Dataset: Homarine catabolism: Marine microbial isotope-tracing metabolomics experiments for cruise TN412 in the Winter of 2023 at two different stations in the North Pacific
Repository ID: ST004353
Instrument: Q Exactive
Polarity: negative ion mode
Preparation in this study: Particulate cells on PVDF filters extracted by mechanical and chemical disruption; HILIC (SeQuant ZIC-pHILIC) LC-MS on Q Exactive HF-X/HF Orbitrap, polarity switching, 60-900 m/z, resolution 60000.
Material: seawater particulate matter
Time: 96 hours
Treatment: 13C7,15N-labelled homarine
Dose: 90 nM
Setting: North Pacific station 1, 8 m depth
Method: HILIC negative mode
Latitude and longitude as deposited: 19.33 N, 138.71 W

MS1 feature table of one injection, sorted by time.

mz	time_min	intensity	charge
110.024	10.46	6.1e4	-
188.094	10.46	5.9e4	-
121.059	10.46	5.7e4	-
212.940	10.46	5.1e4	-
255.100	10.46	4.8e4	-
226.073	10.46	4.5e4	-
89.013	10.47	1.6e5	-
169.051	10.47	7.8e4	-
191.057	10.47	6.6e4	-
162.842	10.47	5.2e4	-
214.937	10.47	5.0e4	-
158.055	10.47	4.8e4	-
243.100	10.47	4.7e4	-
66.009	10.49	4.1e5	-
110.035	10.49	4.0e5	-
159.067	10.49	4.0e5	-
90.009	10.49	3.9e5	-
95.024	10.49	3.8e5	-
107.024	10.49	3.6e5	-
65.997	10.49	3.3e5	-
175.062	10.49	2.8e5	-
116.024	10.49	2.3e5	-
121.040	10.49	2.1e5	-
125.035	10.49	2.0e5	-
149.046	10.49	2.0e5	-
98.024	10.49	1.9e5	-
172.062	10.49	1.7e5	-
76.987	10.49	1.7e5	-
84.019	10.49	1.5e5	-
160.051	10.49	1.5e5	-
104.024	10.49	1.4e5	-
202.073	10.49	1.4e5	-
137.035	10.49	1.4e5	-
161.083	10.49	1.3e5	-
160.062	10.49	1.3e5	-
108.056	10.49	1.3e5	-
140.046	10.49	1.2e5	-
173.046	10.49	1.2e5	-
190.073	10.49	1.1e5	-
152.046	10.49	1.1e5	-
146.035	10.49	1.1e5	-
210.078	10.49	1.1e5	-
133.059	10.49	1.0e5	-
162.078	10.49	9.9e4	-
225.089	10.49	9.7e4	-
208.934	10.49	9.5e4	-
117.020	10.49	9.5e4	-
164.046	10.49	9.1e4	-
158.046	10.49	8.9e4	-
138.030	10.49	8.6e4	-
137.046	10.49	7.8e4	-
203.093	10.49	7.5e4	-
193.073	10.49	7.2e4	-
94.004	10.49	7.1e4	-
205.073	10.49	6.4e4	-
186.043	10.49	5.7e4	-
147.030	10.49	5.7e4	-
149.054	10.49	5.7e4	-
237.089	10.49	5.4e4	-
158.035	10.49	5.4e4	-
170.047	10.49	5.3e4	-
165.041	10.49	5.1e4	-
164.057	10.49	5.0e4	-
123.067	10.49	4.7e4	-
199.062	10.49	4.6e4	-
201.089	10.49	4.4e4	-
198.078	10.50	1.7e5	-
161.046	10.50	1.5e5	-
123.019	10.50	1.0e5	-
228.089	10.50	9.1e4	-
156.056	10.50	8.5e4	-
146.054	10.50	6.0e4	-
159.030	10.50	5.6e4	-
139.050	10.53	8.1e4	-
174.067	10.53	8.0e4	-
211.074	10.53	5.2e4	-
180.077	10.53	5.0e4	-
134.054	10.53	4.9e4	-
210.932	10.53	4.8e4	-
227.105	10.53	4.6e4	-
176.046	10.53	4.6e4	-
176.057	10.53	4.5e4	-
209.844	10.55	4.6e4	-
61.996	10.57	3.6e5	-
174.839	10.57	1.5e5	-
176.836	10.57	1.0e5	-
94.040	10.57	5.0e4	-
190.877	10.58	1.0e5	-
284.768	10.58	6.6e4	-
189.880	10.58	5.9e4	-
172.910	10.58	5.4e4	-
182.929	10.58	4.9e4	-
224.812	10.60	3.9e5	-
188.879	10.60	2.4e5	-
172.841	10.60	1.0e5	-
187.883	10.60	5.7e4	-
164.839	10.60	5.0e4	-
92.927	10.61	4.2e5	-
214.859	10.61	1.1e5	-
207.846	10.61	6.6e4	-
